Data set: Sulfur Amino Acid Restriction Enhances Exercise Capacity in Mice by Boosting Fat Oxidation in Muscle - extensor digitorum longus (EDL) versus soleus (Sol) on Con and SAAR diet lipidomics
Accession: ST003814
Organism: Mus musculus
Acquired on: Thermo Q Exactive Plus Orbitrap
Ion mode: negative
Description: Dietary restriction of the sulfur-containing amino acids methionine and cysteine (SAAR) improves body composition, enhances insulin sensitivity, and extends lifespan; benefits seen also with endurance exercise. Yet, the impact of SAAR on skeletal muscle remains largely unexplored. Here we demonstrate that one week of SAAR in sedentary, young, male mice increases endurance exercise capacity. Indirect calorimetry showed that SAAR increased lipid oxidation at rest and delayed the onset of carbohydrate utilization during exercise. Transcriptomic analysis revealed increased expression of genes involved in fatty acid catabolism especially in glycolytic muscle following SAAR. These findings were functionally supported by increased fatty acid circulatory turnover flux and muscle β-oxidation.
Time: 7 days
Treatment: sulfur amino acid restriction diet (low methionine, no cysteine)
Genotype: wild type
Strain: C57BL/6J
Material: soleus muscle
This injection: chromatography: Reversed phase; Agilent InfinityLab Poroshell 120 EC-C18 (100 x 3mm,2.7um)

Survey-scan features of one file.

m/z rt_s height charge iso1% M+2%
806.604 978 7.0e5 - - -
926.685 978 2.1e5 1 63 -
834.657 979 3.3e5 - - -
977.729 979 2.0e5 1 59 -
791.749 979 1.8e5 1 62 -
888.672 979 1.4e5 - - -
818.592 979 1.3e5 - - -
864.668 981 2.3e5 1 59 41
933.705 981 1.9e5 1 52 -
981.769 981 1.7e5 - - -
257.819 981 1.7e5 - - -
255.822 981 1.7e5 - - -
980.769 981 1.6e5 - - -
591.454 981 1.5e5 - - -
856.689 982 1.2e6 1 59 16
832.645 982 6.4e5 1 57 -
846.601 982 3.6e5 1 47 -
313.218 982 2.7e5 - - -
938.692 982 1.5e5 - - -
700.519 984 1.1e6 1 40 -
673.500 984 4.4e5 - - -
696.548 984 4.0e5 - - -
699.520 984 2.8e5 - - -
636.594 984 2.7e5 - - -
872.617 984 1.6e5 - - -
776.418 985 1.1e6 1 44 11
822.603 985 3.1e5 - - -
521.437 985 1.9e5 - - -
877.784 985 1.6e5 1 64 -
683.593 985 1.6e5 - - -
657.514 985 1.5e5 - - -
799.660 986 7.2e5 1 47 19
730.576 986 7.1e5 1 41 23
931.663 986 4.3e5 1 52 40
299.202 986 3.3e5 - - -
703.697 986 2.3e5 - - -
618.583 986 1.9e5 - - -
757.611 986 1.8e5 - - -
850.752 986 1.5e5 - - -
665.611 986 1.3e5 - - -
